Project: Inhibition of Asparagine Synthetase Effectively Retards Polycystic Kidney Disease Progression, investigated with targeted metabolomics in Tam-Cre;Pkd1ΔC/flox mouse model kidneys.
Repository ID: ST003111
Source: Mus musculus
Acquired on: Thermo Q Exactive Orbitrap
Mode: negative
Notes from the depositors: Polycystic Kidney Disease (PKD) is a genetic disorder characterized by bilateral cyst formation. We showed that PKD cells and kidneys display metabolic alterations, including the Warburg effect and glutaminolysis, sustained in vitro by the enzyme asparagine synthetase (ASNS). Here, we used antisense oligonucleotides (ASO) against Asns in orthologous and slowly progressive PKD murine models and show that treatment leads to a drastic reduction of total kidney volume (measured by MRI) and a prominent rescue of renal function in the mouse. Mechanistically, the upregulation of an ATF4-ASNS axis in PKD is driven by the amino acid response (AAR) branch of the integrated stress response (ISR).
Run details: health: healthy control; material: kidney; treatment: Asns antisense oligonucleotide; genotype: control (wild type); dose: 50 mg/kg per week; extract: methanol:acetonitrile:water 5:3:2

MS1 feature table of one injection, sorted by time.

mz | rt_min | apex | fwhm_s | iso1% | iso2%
806.987 | 0.71 | 1.4e5 | 4 | - | -
249.082 | 0.71 | 1.2e5 | 2 | - | -
623.101 | 0.71 | 1.2e5 | 5 | - | -
948.990 | 0.71 | 1.1e5 | 2 | - | -
786.942 | 0.71 | 7.2e4 | 2 | - | -
500.977 | 0.71 | 9.4e5 | 5 | 15 | 13
650.968 | 0.71 | 9.2e5 | 3 | 15 | -
486.962 | 0.71 | 8.8e5 | 5 | - | -
664.983 | 0.71 | 8.4e5 | 5 | - | -
238.994 | 0.71 | 6.9e5 | 5 | - | -
702.981 | 0.71 | 6.9e5 | 3 | - | -
732.971 | 0.71 | 5.7e5 | 5 | 27 | 19
554.949 | 0.71 | 5.5e5 | 5 | - | -
746.986 | 0.71 | 5.4e5 | 3 | 20 | 25
636.952 | 0.71 | 5.0e5 | 5 | - | -
606.962 | 0.71 | 3.8e5 | 3 | - | -
524.959 | 0.71 | 3.8e5 | 5 | - | -
718.955 | 0.71 | 3.7e5 | 5 | 23 | -
814.974 | 0.71 | 3.6e5 | 5 | - | -
377.092 | 0.71 | 3.6e5 | 2 | - | -
828.989 | 0.71 | 3.4e5 | 1 | - | -
797.041 | 0.71 | 3.4e5 | 2 | - | -
391.107 | 0.71 | 3.1e5 | 5 | - | -
322.955 | 0.71 | 2.4e5 | 6 | - | -
896.977 | 0.71 | 2.1e5 | 2 | - | -
830.948 | 0.71 | 2.1e5 | 3 | - | -
704.939 | 0.71 | 1.9e5 | 2 | - | -
227.065 | 0.71 | 1.8e5 | 3 | - | -
271.070 | 0.71 | 1.7e5 | 4 | - | -
204.086 | 0.71 | 1.6e5 | 3 | - | -
734.929 | 0.71 | 1.6e5 | 4 | - | -
762.960 | 0.71 | 1.6e5 | 4 | - | -
323.118 | 0.71 | 1.4e5 | 2 | - | -
666.983 | 0.71 | 1.3e5 | 4 | - | -
288.014 | 0.71 | 1.1e5 | 2 | - | -
337.111 | 0.71 | 1.1e5 | 5 | - | -
70.555 | 0.71 | 9.4e4 | 1 | - | -
72.112 | 0.71 | 9.1e4 | 2 | - | -
308.940 | 0.71 | 7.7e4 | 2 | - | -
582.980 | 0.72 | 9.9e5 | 5 | 20 | 14
